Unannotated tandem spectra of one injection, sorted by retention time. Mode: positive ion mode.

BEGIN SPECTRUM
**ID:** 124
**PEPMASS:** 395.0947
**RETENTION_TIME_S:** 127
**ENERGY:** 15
# m/z	Intensität
217.989	999
218.084	516
220.091	443
220.096	526
220.102	688
221.045	749
221.078	985
223.093	627
395.090	586
395.097	873
END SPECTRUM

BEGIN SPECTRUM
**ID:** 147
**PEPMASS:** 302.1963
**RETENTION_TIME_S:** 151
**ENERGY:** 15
# m/z	Intensität
153.017	336
185.063	362
188.089	356
199.042	336
234.074	511
242.119	491
243.112	530
243.127	524
261.060	336
302.199	999
END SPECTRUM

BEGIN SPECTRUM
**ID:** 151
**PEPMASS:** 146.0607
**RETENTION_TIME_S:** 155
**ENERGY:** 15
# m/z	Intensität
104.049	432
115.050	479
115.058	999
116.060	513
117.068	533
128.048	513
131.050	533
146.058	621
END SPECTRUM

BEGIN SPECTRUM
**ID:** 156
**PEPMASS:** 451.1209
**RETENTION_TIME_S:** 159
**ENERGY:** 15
# m/z	Intensität
130.068	46
161.060	56
229.081	58
275.092	90
275.163	999
276.167	186
277.177	70
279.155	49
405.107	40
451.120	42
END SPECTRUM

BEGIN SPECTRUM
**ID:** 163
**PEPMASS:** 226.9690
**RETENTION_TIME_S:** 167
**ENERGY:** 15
# m/z	Intensität
133.006	124
145.014	93
147.028	115
147.983	999
155.084	154
158.061	93
168.095	305
179.083	100
183.117	135
201.103	95
END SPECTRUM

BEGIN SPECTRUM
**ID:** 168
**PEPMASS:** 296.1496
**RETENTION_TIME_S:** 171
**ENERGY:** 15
# m/z	Intensität
115.056	576
128.061	999
143.089	447
168.047	539
171.079	545
176.962	680
183.984	405
194.974	533
239.951	791
272.018	362
END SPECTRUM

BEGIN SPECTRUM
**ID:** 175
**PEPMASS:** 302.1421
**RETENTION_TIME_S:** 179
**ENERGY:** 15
# m/z	Intensität
105.068	664
115.055	510
132.054	691
137.063	993
147.081	838
160.050	516
164.003	492
192.961	501
203.066	512
203.073	999
END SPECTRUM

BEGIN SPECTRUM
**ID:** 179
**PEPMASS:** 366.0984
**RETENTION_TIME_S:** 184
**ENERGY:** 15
# m/z	Intensität
102.983	554
117.071	883
148.004	999
148.008	503
149.007	671
163.076	930
193.121	683
253.041	600
309.173	518
366.097	800
END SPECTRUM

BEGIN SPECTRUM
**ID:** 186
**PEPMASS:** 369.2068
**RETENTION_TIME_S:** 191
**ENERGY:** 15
# m/z	Intensität
123.042	52
126.002	45
183.049	56
198.930	41
231.169	49
298.014	42
309.801	43
321.033	41
369.202	352
369.209	999
END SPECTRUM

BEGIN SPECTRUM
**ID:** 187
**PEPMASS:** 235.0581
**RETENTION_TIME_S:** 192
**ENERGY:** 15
# m/z	Intensität
131.050	542
144.082	500
152.012	571
161.131	614
177.021	871
180.108	757
189.018	542
191.120	999
208.141	571
219.112	485
END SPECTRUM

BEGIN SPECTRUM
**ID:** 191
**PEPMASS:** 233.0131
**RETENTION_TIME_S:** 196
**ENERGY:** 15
# m/z	Intensität
105.073	606
118.922	374
132.904	999
140.892	423
147.916	355
150.918	347
175.074	346
177.096	346
188.063	403
193.929	442
END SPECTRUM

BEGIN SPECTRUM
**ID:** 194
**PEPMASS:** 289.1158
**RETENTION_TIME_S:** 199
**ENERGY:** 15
# m/z	Intensität
117.070	350
149.099	209
154.058	250
161.979	209
169.883	245
172.043	308
184.053	235
205.064	211
221.824	204
289.115	999
END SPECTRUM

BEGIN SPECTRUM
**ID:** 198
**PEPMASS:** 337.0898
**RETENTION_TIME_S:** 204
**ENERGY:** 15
# m/z	Intensität
135.987	999
146.034	699
151.045	833
171.041	849
199.022	733
206.083	849
219.010	916
223.068	866
254.018	866
293.120	982
END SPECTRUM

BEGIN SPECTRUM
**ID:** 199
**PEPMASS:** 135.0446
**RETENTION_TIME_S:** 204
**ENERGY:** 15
# m/z	Intensität
115.055	999
END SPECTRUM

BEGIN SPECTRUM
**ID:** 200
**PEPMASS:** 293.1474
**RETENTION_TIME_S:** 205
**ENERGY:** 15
# m/z	Intensität
107.966	461
133.982	694
161.974	596
161.980	854
162.984	999
163.992	510
180.996	620
193.053	590
206.002	620
211.074	897
END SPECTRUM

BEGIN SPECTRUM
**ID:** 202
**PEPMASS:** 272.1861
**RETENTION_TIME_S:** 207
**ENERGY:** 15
# m/z	Intensität
128.062	761
130.906	999
140.033	833
163.975	785
176.051	951
190.939	714
193.207	690
213.121	880
229.044	880
232.067	690
END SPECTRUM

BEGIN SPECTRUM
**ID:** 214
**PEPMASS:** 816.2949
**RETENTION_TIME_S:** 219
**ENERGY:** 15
# m/z	Intensität
403.134	40
421.147	999
END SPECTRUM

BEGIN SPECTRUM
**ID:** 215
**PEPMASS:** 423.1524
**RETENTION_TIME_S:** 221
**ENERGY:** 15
# m/z	Intensität
117.071	436
159.119	715
229.055	384
232.108	675
250.117	683
275.059	798
281.077	999
303.090	585
404.135	606
423.151	601
END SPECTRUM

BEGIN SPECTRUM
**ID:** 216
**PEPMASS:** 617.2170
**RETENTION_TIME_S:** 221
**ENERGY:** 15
# m/z	Intensität
103.055	452
131.051	999
222.075	216
232.987	226
317.088	379
327.023	531
342.992	216
348.985	221
355.033	253
391.137	247
END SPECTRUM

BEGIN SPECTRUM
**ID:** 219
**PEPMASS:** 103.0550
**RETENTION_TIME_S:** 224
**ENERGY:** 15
# m/z	Intensität
102.049	999
103.054	577
END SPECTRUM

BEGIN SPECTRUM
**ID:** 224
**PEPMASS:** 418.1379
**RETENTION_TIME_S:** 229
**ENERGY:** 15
# m/z	Intensität
245.115	999
246.118	64
END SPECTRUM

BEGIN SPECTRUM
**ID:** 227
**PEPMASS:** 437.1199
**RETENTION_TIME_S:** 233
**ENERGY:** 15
# m/z	Intensität
213.059	149
215.074	999
216.077	179
233.086	168
259.090	144
260.095	401
260.101	254
275.094	337
303.089	480
418.118	271
END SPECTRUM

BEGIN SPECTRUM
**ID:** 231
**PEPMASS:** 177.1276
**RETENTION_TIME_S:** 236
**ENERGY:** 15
# m/z	Intensität
106.064	200
115.054	999
117.068	244
120.078	219
120.952	244
128.030	266
132.078	389
147.085	389
150.044	178
152.062	220
END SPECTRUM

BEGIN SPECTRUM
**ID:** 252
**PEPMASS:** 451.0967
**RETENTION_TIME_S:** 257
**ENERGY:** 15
# m/z	Intensität
157.034	38
175.045	65
176.047	29
213.057	41
229.055	80
231.071	48
257.050	42
275.059	999
276.062	134
317.067	48
END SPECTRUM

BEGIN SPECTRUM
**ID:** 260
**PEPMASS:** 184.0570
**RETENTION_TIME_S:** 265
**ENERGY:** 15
# m/z	Intensität
121.970	577
156.090	921
166.126	730
177.024	999
END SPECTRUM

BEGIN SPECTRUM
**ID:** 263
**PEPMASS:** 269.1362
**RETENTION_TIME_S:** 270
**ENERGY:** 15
# m/z	Intensität
158.883	754
167.917	877
168.069	836
174.969	714
187.114	612
190.888	714
199.046	979
206.067	795
210.883	734
233.272	999
END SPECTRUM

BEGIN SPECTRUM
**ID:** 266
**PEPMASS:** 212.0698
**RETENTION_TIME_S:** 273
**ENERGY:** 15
# m/z	Intensität
105.005	522
105.957	618
122.965	411
138.963	527
154.159	999
155.087	599
159.078	836
161.983	436
183.117	509
207.013	418
END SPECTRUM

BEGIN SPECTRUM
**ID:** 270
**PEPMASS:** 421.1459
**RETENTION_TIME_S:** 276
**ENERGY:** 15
# m/z	Intensität
126.972	292
192.023	196
193.062	302
215.074	196
229.090	251
246.110	271
247.093	555
341.132	226
359.107	302
421.142	999
END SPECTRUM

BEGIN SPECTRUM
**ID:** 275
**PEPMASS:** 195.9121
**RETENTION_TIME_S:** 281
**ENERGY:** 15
# m/z	Intensität
113.965	375
115.962	268
124.965	446
133.958	482
138.069	428
138.963	999
140.046	410
152.946	535
154.970	321
156.975	518
END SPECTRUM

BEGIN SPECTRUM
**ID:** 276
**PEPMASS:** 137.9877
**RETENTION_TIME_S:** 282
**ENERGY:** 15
# m/z	Intensität
102.756	999
END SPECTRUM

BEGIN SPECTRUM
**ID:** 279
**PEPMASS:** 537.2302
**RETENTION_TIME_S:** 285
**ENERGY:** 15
# m/z	Intensität
206.041	83
287.030	98
302.711	151
319.088	86
343.175	187
343.189	169
359.957	96
361.199	999
362.201	131
532.506	197
END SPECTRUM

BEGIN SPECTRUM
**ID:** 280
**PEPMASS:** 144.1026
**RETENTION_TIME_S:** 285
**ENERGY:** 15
# m/z	Intensität
102.955	294
126.030	186
128.062	519
144.102	999
END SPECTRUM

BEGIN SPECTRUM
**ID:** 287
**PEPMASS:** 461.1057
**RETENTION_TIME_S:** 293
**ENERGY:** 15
# m/z	Intensität
169.013	75
183.916	71
185.098	103
250.047	72
257.084	66
285.073	999
286.074	175
342.150	80
401.078	100
443.143	69
END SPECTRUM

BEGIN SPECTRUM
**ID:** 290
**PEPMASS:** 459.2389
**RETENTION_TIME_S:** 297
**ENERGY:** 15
# m/z	Intensität
211.077	716
237.169	716
260.061	599
263.109	682
266.838	583
296.963	633
297.136	749
360.759	816
365.863	999
382.213	716
END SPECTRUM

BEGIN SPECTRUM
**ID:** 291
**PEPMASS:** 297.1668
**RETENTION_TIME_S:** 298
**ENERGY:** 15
# m/z	Intensität
133.035	874
140.145	767
141.070	714
187.044	696
193.059	981
194.908	767
204.083	749
231.095	874
252.108	785
285.035	999
END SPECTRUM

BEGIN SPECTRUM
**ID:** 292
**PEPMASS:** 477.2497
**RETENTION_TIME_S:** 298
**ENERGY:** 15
# m/z	Intensität
155.087	577
185.132	948
189.129	500
217.002	589
227.179	512
303.155	525
325.221	589
381.192	577
401.159	589
459.235	999
END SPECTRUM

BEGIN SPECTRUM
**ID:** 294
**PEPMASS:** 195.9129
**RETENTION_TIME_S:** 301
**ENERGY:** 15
# m/z	Intensität
109.040	725
109.857	999
115.964	783
120.952	372
121.956	387
128.046	607
129.071	509
138.066	490
169.100	803
176.900	470
END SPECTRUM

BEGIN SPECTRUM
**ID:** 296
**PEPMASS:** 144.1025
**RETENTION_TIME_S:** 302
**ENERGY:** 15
# m/z	Intensität
103.957	999
115.055	877
117.068	878
118.078	592
144.100	665
END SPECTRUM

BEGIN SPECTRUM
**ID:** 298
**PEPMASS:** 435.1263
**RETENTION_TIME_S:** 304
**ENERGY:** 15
# m/z	Intensität
182.059	198
195.065	164
259.096	361
263.056	280
289.049	207
299.002	237
311.862	220
333.787	168
395.845	207
435.127	999
END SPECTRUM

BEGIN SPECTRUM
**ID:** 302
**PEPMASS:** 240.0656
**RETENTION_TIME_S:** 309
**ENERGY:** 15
# m/z	Intensität
110.974	596
119.089	538
128.137	538
131.980	615
153.023	746
168.031	999
172.028	653
173.966	634
190.029	672
236.868	653
END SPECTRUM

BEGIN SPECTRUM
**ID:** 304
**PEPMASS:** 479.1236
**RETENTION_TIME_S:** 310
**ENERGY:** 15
# m/z	Intensität
144.982	97
153.020	161
165.022	220
171.035	143
260.087	70
303.091	999
304.092	190
304.099	226
321.101	75
479.123	273
END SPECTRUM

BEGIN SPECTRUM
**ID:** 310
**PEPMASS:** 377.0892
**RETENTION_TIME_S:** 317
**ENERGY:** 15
# m/z	Intensität
117.068	784
159.116	569
161.066	784
172.039	999
198.152	615
199.079	599
216.075	599
255.036	676
269.938	707
299.839	707
END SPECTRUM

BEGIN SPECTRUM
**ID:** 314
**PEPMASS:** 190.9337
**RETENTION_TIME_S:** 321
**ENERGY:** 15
# m/z	Intensität
105.072	454
109.069	309
110.107	381
131.048	309
135.045	999
136.051	527
138.065	418
147.069	472
149.024	490
165.071	379
END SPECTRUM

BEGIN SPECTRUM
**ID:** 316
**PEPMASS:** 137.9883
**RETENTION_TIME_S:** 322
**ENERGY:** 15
# m/z	Intensität
115.055	841
133.039	999
END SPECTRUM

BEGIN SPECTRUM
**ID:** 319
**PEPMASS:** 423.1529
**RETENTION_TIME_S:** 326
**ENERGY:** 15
# m/z	Intensität
121.064	357
175.149	392
204.924	321
247.130	624
249.110	482
267.095	312
372.831	419
387.803	553
404.140	417
423.149	999
END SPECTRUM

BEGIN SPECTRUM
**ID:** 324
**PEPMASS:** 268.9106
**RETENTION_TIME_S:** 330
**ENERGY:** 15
# m/z	Intensität
144.092	890
147.068	672
154.082	799
161.030	708
183.073	672
188.069	636
208.863	908
210.884	763
228.142	999
236.040	708
END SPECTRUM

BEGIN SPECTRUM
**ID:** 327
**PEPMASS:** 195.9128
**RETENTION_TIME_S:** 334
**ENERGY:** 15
# m/z	Intensität
113.963	677
117.963	288
133.102	322
134.945	999
151.997	423
155.993	271
156.963	423
169.034	322
182.110	322
193.047	694
END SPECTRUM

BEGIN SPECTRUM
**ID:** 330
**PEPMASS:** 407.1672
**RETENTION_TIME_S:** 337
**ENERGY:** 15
# m/z	Intensität
133.981	333
159.118	650
165.054	333
197.063	587
233.083	396
235.129	343
243.069	602
245.112	423
246.116	333
407.168	999
END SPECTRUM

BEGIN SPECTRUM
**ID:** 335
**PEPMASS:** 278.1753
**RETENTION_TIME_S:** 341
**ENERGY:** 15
# m/z	Intensität
112.074	333
112.078	365
123.044	677
131.050	503
152.985	314
166.027	454
168.140	999
191.087	489
192.093	907
198.004	503
END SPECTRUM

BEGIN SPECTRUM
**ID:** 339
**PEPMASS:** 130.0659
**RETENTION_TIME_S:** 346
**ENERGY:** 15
# m/z	Intensität
118.039	402
130.068	999
END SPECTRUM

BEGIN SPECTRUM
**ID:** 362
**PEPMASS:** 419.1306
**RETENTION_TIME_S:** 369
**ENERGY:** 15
# m/z	Intensität
109.102	444
119.937	535
159.097	394
245.116	999
246.115	414
277.946	706
326.014	474
339.055	565
357.067	414
419.128	654
END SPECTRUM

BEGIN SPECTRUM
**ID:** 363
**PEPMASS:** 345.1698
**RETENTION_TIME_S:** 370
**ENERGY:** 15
# m/z	Intensität
105.070	572
119.018	743
123.043	884
169.053	999
169.102	682
197.108	914
211.122	682
212.129	572
215.110	767
271.147	743
END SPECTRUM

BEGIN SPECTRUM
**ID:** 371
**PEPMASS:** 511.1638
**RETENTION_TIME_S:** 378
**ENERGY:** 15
# m/z	Intensität
187.042	112
189.087	431
275.054	185
275.061	150
279.062	999
280.061	117
281.077	120
335.221	323
337.103	385
337.144	114
END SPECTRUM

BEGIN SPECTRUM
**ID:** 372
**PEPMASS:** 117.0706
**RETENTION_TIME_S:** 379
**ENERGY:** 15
# m/z	Intensität
115.053	999
END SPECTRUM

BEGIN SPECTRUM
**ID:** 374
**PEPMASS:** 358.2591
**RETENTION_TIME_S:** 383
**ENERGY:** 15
# m/z	Intensität
144.101	154
177.087	151
179.142	173
197.074	177
202.093	151
211.123	207
216.044	151
274.138	166
278.169	163
358.260	999
END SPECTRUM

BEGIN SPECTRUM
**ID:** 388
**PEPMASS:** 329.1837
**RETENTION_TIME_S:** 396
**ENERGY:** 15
# m/z	Intensität
128.056	640
129.071	848
161.099	999
177.068	579
195.050	674
197.066	616
199.038	790
217.094	790
285.134	593
314.036	779
END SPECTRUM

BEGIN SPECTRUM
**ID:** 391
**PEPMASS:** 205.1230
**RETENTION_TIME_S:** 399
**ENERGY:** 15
# m/z	Intensität
107.050	741
108.056	490
117.070	963
134.979	999
135.081	690
138.023	690
149.058	436
150.913	690
166.134	472
203.081	472
END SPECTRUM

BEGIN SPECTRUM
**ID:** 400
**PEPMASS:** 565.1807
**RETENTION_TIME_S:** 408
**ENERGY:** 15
# m/z	Intensität
391.173	999
392.177	151
END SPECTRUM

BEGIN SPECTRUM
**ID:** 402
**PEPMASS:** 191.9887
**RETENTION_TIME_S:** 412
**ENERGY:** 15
# m/z	Intensität
119.083	843
121.069	500
132.997	468
134.100	468
135.045	843
137.081	593
150.916	749
154.073	620
179.087	843
189.069	999
END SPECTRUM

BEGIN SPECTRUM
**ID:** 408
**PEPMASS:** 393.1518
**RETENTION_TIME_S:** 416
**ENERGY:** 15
# m/z	Intensität
119.051	703
201.095	728
215.073	567
218.078	604
263.100	703
281.082	999
300.326	555
351.130	691
352.089	579
393.154	740
END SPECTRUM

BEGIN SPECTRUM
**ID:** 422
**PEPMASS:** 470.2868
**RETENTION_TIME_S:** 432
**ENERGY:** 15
# m/z	Intensität
395.254	22
470.287	999
END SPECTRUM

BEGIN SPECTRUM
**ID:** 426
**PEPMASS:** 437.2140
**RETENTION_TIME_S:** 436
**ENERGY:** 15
# m/z	Intensität
147.050	383
149.059	542
157.099	468
157.815	372
261.142	351
263.713	340
297.978	393
321.178	360
336.819	351
413.802	999
END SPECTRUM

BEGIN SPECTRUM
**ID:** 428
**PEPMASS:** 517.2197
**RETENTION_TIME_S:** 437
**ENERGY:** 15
# m/z	Intensität
147.119	894
231.069	619
232.990	549
233.088	605
340.198	732
341.208	830
342.217	999
369.202	577
447.293	673
461.918	718
END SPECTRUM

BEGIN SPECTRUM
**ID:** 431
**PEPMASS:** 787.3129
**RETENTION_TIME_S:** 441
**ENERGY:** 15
# m/z	Intensität
151.160	999
308.123	736
325.015	596
352.123	666
486.208	666
527.218	701
593.185	596
645.271	543
650.774	683
677.135	561
END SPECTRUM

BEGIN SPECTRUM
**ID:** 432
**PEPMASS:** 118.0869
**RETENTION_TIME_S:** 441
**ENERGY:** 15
# m/z	Intensität
106.078	999
END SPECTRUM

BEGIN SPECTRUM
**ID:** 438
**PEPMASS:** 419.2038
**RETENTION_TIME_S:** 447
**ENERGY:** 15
# m/z	Intensität
109.100	491
122.096	506
144.089	999
224.906	534
225.082	491
241.186	526
242.162	596
259.822	683
282.197	561
295.055	929
END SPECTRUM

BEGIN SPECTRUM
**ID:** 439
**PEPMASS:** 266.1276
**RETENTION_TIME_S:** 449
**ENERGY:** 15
# m/z	Intensität
100.076	948
107.088	999
119.087	640
120.999	538
144.981	819
156.895	999
161.093	538
173.154	717
197.109	973
221.122	897
END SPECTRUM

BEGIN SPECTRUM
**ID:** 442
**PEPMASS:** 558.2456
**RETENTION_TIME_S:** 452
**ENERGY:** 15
# m/z	Intensität
142.940	643
161.134	677
381.260	999
387.091	711
391.690	626
413.875	694
439.295	910
460.280	610
465.826	508
537.641	525
END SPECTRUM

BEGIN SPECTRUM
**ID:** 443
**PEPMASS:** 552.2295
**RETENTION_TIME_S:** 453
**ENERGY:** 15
# m/z	Intensität
127.040	263
360.321	323
392.274	360
393.114	533
395.226	999
397.280	293
411.158	330
446.970	345
458.317	330
493.186	330
END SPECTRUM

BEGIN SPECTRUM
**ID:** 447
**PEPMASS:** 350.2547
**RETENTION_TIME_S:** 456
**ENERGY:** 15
# m/z	Intensität
123.013	749
127.085	726
132.060	590
134.100	590
153.072	681
185.104	659
195.120	818
265.231	999
313.210	636
314.302	795
END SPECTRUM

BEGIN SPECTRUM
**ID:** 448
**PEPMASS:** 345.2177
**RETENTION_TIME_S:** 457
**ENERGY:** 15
# m/z	Intensität
140.046	490
143.076	536
147.013	463
188.082	463
206.132	565
244.078	434
263.163	680
292.059	652
330.151	999
331.155	536
END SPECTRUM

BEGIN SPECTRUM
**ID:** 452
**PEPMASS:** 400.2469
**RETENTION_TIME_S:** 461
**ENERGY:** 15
# m/z	Intensität
137.134	138
146.104	149
186.020	101
197.062	123
198.068	117
209.078	123
213.053	138
237.141	107
296.143	208
400.246	999
END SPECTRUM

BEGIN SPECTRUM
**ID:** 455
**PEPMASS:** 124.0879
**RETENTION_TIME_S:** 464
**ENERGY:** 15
# m/z	Intensität
107.537	999
END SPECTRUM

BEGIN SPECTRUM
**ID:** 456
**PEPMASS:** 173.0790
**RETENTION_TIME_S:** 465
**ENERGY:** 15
# m/z	Intensität
119.048	542
124.944	428
125.082	542
132.080	599
144.083	999
145.101	657
END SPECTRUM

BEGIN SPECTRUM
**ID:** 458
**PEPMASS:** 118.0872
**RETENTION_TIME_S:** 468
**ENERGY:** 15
# m/z	Intensität
118.085	999
END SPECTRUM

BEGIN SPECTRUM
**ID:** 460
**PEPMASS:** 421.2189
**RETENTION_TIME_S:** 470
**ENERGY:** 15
# m/z	Intensität
171.000	558
209.969	581
240.923	767
277.157	999
278.158	534
281.155	767
306.223	511
353.179	790
363.013	581
366.861	534
END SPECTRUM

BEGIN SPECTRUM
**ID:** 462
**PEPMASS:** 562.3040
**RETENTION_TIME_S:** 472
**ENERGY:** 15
# m/z	Intensität
238.874	262
283.060	270
312.146	357
325.809	299
344.853	372
393.089	299
393.941	277
502.011	292
526.201	328
562.301	999
END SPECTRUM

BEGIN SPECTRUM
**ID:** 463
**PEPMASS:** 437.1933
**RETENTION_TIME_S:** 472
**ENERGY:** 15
# m/z	Intensität
144.930	592
149.020	629
164.023	703
166.921	851
221.241	999
307.109	703
323.182	703
324.852	888
343.009	999
371.157	629
END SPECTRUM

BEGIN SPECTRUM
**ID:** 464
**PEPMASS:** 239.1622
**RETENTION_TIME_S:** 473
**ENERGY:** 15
# m/z	Intensität
121.101	588
152.064	727
155.084	500
159.064	558
178.157	705
195.108	999
226.156	911
231.066	411
END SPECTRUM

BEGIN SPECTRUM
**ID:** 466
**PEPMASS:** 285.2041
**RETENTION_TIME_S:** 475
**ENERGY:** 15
# m/z	Intensität
124.125	303
133.102	265
149.098	253
161.032	240
162.027	251
164.920	455
205.018	303
249.147	404
270.136	821
285.204	999
END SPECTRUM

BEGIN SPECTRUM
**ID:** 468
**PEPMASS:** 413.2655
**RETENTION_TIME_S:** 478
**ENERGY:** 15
# m/z	Intensität
169.033	330
170.102	194
177.122	213
213.056	221
243.214	242
285.082	310
330.053	242
349.023	407
371.203	204
413.268	999
END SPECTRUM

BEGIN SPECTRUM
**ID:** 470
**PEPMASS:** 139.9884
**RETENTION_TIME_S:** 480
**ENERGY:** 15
# m/z	Intensität
120.824	999
END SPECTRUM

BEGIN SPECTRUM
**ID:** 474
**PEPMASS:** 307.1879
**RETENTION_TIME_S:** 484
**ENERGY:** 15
# m/z	Intensität
101.952	779
104.996	612
123.044	946
144.088	612
156.888	779
184.887	668
209.877	862
265.970	557
283.146	640
307.188	999
END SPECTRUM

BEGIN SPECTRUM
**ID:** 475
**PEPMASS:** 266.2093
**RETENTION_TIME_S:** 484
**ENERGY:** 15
# m/z	Intensität
141.894	966
143.085	866
149.101	565
179.079	500
193.029	466
196.986	659
210.011	866
241.155	466
247.053	999
252.951	866
END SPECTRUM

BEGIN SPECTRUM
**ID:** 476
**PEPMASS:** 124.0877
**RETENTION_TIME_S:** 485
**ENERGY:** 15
# m/z	Intensität
111.212	999
END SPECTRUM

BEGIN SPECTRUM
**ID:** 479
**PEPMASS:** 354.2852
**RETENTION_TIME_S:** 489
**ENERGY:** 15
# m/z	Intensität
109.100	577
169.107	644
217.882	999
250.802	577
270.149	488
271.985	821
298.167	621
314.124	511
326.282	533
327.404	511
END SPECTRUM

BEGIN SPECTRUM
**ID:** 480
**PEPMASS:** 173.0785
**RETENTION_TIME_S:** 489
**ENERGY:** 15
# m/z	Intensität
104.029	673
107.086	999
118.066	604
130.068	521
131.074	369
133.064	456
143.047	326
144.077	739
171.095	367
END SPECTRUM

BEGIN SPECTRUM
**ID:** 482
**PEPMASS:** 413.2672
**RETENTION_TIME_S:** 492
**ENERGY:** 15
# m/z	Intensität
184.893	593
195.052	718
199.766	687
220.943	593
230.024	999
288.123	656
296.829	937
297.171	656
302.242	812
337.145	656
END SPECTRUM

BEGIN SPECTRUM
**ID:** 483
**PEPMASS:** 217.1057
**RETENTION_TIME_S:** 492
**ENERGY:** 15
# m/z	Intensität
114.043	327
115.053	393
115.058	529
135.091	573
156.082	480
158.109	806
159.117	384
200.116	999
202.079	461
END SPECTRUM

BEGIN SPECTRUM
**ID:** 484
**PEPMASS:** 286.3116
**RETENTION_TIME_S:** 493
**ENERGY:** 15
# m/z	Intensität
110.072	349
130.890	604
160.129	999
168.897	441
185.116	418
191.067	325
192.138	325
247.037	441
END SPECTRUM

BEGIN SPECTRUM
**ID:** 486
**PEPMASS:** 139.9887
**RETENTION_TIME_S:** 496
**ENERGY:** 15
# m/z	Intensität
101.158	736
115.055	999
END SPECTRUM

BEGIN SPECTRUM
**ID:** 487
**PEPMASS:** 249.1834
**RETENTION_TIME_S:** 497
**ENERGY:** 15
# m/z	Intensität
107.089	999
110.071	400
140.992	819
143.075	380
172.046	619
176.089	320
188.123	380
207.134	539
229.157	939
END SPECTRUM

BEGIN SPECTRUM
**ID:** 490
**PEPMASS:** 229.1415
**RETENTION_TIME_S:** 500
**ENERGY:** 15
# m/z	Intensität
109.056	999
148.086	866
148.091	999
151.038	466
154.932	866
157.079	866
167.124	699
173.090	766
216.061	533
216.826	500
END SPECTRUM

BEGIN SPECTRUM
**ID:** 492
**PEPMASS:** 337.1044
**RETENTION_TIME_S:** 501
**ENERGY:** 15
# m/z	Intensität
117.968	870
174.863	580
184.990	580
205.134	999
208.090	677
216.101	677
277.100	902
282.876	516
293.103	483
299.161	902
END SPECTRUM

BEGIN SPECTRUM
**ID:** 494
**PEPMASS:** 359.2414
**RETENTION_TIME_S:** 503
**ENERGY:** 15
# m/z	Intensität
118.082	42
160.078	60
178.060	68
184.969	44
203.154	37
260.165	68
261.955	42
313.199	49
342.668	40
359.239	999
END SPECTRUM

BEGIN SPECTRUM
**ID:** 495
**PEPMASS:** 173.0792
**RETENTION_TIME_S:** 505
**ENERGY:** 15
# m/z	Intensität
107.071	963
109.040	785
130.069	999
END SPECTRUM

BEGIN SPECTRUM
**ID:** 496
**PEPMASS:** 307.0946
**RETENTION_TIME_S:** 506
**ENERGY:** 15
# m/z	Intensität
105.069	542
115.058	999
164.070	563
184.887	514
251.163	514
END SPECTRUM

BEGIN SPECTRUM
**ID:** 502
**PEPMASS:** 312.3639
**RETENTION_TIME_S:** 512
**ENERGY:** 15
# m/z	Intensität
105.067	95
144.929	85
158.976	62
169.032	62
184.892	65
185.890	65
211.097	65
212.881	82
297.688	193
312.364	999
END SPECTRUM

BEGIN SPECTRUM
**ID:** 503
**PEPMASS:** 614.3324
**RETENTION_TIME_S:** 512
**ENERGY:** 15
# m/z	Intensität
403.406	28
460.818	30
477.478	26
515.241	36
527.790	34
534.231	28
558.146	36
597.215	49
601.177	57
614.335	999
END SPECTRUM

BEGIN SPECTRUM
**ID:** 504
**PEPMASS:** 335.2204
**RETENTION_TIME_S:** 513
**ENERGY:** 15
# m/z	Intensität
161.083	372
164.906	356
175.146	390
177.020	438
189.125	390
237.111	356
277.340	440
294.281	372
300.876	390
335.222	999
END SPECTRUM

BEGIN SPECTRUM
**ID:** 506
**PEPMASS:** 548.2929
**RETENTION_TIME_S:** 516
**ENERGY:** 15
# m/z	Intensität
115.094	998
134.992	652
203.066	934
240.087	739
248.998	673
272.057	760
287.172	565
323.872	999
364.824	825
418.954	782
END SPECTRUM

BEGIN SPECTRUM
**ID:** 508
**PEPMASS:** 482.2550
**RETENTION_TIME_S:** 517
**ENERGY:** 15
# m/z	Intensität
143.086	434
149.109	528
222.910	565
244.889	622
281.146	547
311.157	434
431.764	434
441.060	622
444.727	528
482.259	999
END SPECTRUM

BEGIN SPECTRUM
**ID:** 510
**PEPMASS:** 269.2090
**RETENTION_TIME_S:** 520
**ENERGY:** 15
# m/z	Intensität
116.033	999
133.077	708
142.078	499
175.223	333
197.041	562
210.088	479
214.095	333
253.161	500
END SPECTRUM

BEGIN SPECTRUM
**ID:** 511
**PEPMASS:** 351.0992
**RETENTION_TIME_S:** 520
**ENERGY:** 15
# m/z	Intensität
148.086	583
149.069	638
173.081	860
201.115	888
213.111	416
260.058	999
274.858	971
274.891	416
318.823	638
324.169	527
END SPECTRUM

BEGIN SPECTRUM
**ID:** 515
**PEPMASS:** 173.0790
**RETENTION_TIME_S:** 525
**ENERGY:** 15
# m/z	Intensität
131.064	652
156.082	999
158.095	869
END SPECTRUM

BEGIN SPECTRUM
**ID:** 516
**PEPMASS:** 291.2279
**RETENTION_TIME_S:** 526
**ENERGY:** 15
# m/z	Intensität
129.072	605
148.112	908
168.968	696
184.892	454
192.149	818
202.052	908
256.161	454
263.101	999
274.181	605
284.266	484
END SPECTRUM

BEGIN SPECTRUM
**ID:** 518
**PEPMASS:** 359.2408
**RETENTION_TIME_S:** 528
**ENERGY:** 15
# m/z	Intensität
120.915	165
151.819	62
158.966	58
184.894	66
222.907	64
296.212	89
307.696	89
326.835	85
344.330	62
359.240	999
END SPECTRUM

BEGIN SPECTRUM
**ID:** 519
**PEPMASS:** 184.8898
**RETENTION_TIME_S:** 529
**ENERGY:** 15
# m/z	Intensität
171.019	999
END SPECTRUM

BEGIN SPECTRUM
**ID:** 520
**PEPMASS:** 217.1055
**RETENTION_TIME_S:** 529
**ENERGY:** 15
# m/z	Intensität
104.050	749
107.062	678
108.055	535
117.002	642
148.112	999
158.071	535
175.115	928
175.120	535
203.127	749
204.147	535
END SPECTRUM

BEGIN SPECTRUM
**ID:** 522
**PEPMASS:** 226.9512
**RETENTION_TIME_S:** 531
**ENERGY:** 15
# m/z	Intensität
117.070	355
134.096	333
159.119	256
161.110	320
166.981	269
169.088	525
197.045	282
213.976	999
214.097	295
220.262	384
END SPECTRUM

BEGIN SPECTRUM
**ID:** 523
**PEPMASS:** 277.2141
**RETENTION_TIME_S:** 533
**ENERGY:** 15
# m/z	Intensität
142.042	443
166.083	299
173.053	575
184.041	442
201.045	737
201.050	999
202.053	563
216.133	359
223.742	347
239.010	335
END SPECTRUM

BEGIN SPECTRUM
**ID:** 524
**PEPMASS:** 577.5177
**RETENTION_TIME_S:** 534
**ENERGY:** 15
# m/z	Intensität
158.968	130
225.115	164
244.890	150
395.235	154
460.187	236
469.913	212
510.880	125
534.493	135
560.273	144
577.519	999
END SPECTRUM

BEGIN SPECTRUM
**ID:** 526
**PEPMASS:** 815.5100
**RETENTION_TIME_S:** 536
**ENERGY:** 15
# m/z	Intensität
162.074	43
184.076	46
445.046	46
447.319	36
490.736	34
590.405	39
620.567	39
705.405	48
750.643	35
815.509	999
END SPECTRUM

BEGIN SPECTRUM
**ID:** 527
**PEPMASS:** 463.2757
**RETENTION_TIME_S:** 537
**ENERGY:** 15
# m/z	Intensität
107.049	272
184.890	247
215.090	312
239.066	224
266.877	208
284.846	304
312.267	288
385.946	999
386.740	288
463.270	344
END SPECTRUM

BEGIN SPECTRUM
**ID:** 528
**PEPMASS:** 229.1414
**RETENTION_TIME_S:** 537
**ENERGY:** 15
# m/z	Intensität
100.957	487
102.089	563
119.086	589
128.061	820
130.066	999
132.070	487
141.070	662
156.069	666
185.077	563
190.100	512
END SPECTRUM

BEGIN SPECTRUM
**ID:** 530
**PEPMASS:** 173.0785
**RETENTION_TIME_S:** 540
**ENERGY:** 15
# m/z	Intensität
118.066	372
129.071	429
132.083	999
134.071	372
145.093	441
147.083	372
158.044	534
163.069	743
170.093	604
173.080	418
END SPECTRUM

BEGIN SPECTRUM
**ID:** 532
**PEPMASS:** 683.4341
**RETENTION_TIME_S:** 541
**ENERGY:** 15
# m/z	Intensität
344.795	112
388.268	116
473.332	167
495.053	127
501.376	207
543.209	141
602.772	112
653.531	196
668.503	152
683.430	999
END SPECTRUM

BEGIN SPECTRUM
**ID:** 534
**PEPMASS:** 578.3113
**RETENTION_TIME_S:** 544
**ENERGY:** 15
# m/z	Intensität
222.910	253
283.944	164
375.656	220
419.825	168
437.263	153
517.807	172
530.449	175
539.624	205
578.303	999
578.319	888
END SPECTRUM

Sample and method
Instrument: Waters SYNAPT G2-S
